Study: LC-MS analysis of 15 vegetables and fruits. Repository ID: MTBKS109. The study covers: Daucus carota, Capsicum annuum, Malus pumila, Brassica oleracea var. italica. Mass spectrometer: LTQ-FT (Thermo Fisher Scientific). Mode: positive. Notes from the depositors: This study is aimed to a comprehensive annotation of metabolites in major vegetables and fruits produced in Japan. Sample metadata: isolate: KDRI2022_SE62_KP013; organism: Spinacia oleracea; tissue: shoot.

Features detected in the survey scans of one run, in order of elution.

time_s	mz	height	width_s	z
3573	869.418	2.0e5	17	1
3578	293.211	3.7e5	21	1
3578	346.258	3.5e5	21	1
3578	311.222	2.9e5	21	1
3578	275.200	2.1e5	21	1
3587	439.357	3.0e5	57	1
3595	643.276	1.8e6	24	1
3595	1145.539	3.7e5	20	1
3595	1277.580	3.7e5	20	1
3595	503.336	3.6e5	24	1
3595	1013.497	2.9e5	20	1
3595	729.276	2.7e5	20	1
3595	457.331	2.7e5	24	1
3595	679.367	2.3e5	20	1
3600	347.076	3.5e5	24	1
3606	669.145	3.9e5	21	1
3615	879.366	3.5e5	20	1
3647	683.160	7.7e5	24	1
3651	699.155	3.0e5	28	1
3651	359.160	2.5e5	24	1
3682	805.329	5.2e5	23	1
3682	599.286	3.3e5	19	1
3686	729.276	1.6e6	23	1
3686	653.150	3.3e5	20	1
3686	810.429	2.3e5	34	1
3690	439.357	3.9e6	38	1
3690	713.171	3.7e6	20	1
3690	972.480	4.4e5	46	1
3690	1189.601	2.9e5	27	2
3690	393.351	2.1e5	30	1
3699	793.400	1.3e6	39	1
3702	828.423	2.2e5	20	1
3714	645.291	1.4e7	20	1
3714	613.266	3.6e5	20	1
3718	1289.582	4.6e5	20	1
3722	643.277	2.6e5	26	1
3731	683.160	1.6e6	25	1
3751	769.249	2.0e5	32	1
3756	731.292	9.2e6	25	1
3772	828.423	3.8e5	18	1
3772	811.396	2.8e5	18	1
3772	693.314	2.5e5	18	1
3791	877.349	2.5e5	23	1
3826	643.276	3.7e5	24	1
3844	667.129	2.9e6	28	1
3866	522.223	4.7e5	22	1
3872	729.276	2.6e5	25	1
3885	697.139	9.2e6	25	1
3885	1393.280	3.5e5	20	1
3888	316.285	6.3e5	15	1
3924	666.369	1.3e6	19	1
3924	649.343	1.1e6	19	1
3924	631.332	6.7e5	19	1
3924	667.129	6.7e5	24	1
3924	325.237	6.5e5	19	1
3924	469.279	4.1e5	19	1
3924	687.299	2.4e5	23	1
3924	487.290	2.3e5	19	1
3938	643.276	3.8e6	23	1
3938	659.271	3.3e5	23	1
3957	729.276	2.2e6	24	1
3962	745.271	2.0e5	24	1
3968	681.145	6.1e5	23	1
3972	697.140	8.8e5	23	1
3972	718.452	2.6e5	18	1
3972	483.272	2.0e5	114	1
3995	666.369	1.4e6	19	1
3995	649.343	1.2e6	19	1
3995	325.237	8.0e5	19	1
3995	487.290	3.7e5	19	1
3995	687.299	3.6e5	23	1
3995	671.325	2.1e5	23	1
4007	651.135	1.1e6	22	1
4016	711.155	6.5e6	21	1
4028	732.468	5.5e5	18	1
4028	659.271	4.3e5	26	1
4046	856.453	2.3e5	20	1
4046	821.416	2.1e5	20	1
4062	681.144	5.1e6	24	1
4062	361.091	3.5e5	24	1
4062	345.060	3.1e5	28	1
4092	839.366	6.5e5	52	1
4092	856.392	2.1e5	37	1
4105	490.292	2.5e5	20	1
4109	336.289	9.7e5	20	1
4118	651.134	3.5e5	23	1
4122	825.390	4.3e5	48	1
4122	583.255	2.5e5	19	1
4136	711.155	3.4e5	25	1
4169	681.144	5.3e5	23	1
4177	490.292	5.8e5	23	1
4228	787.318	3.5e5	24	1
4261	439.356	2.0e5	23	1
4269	583.255	2.1e5	24	1
4301	629.296	3.8e6	26	1
4314	677.374	4.3e6	20	1
4314	353.268	3.1e6	20	1
4314	659.364	3.1e6	20	1
4314	694.400	2.7e6	24	1
4314	497.311	1.5e6	20	1
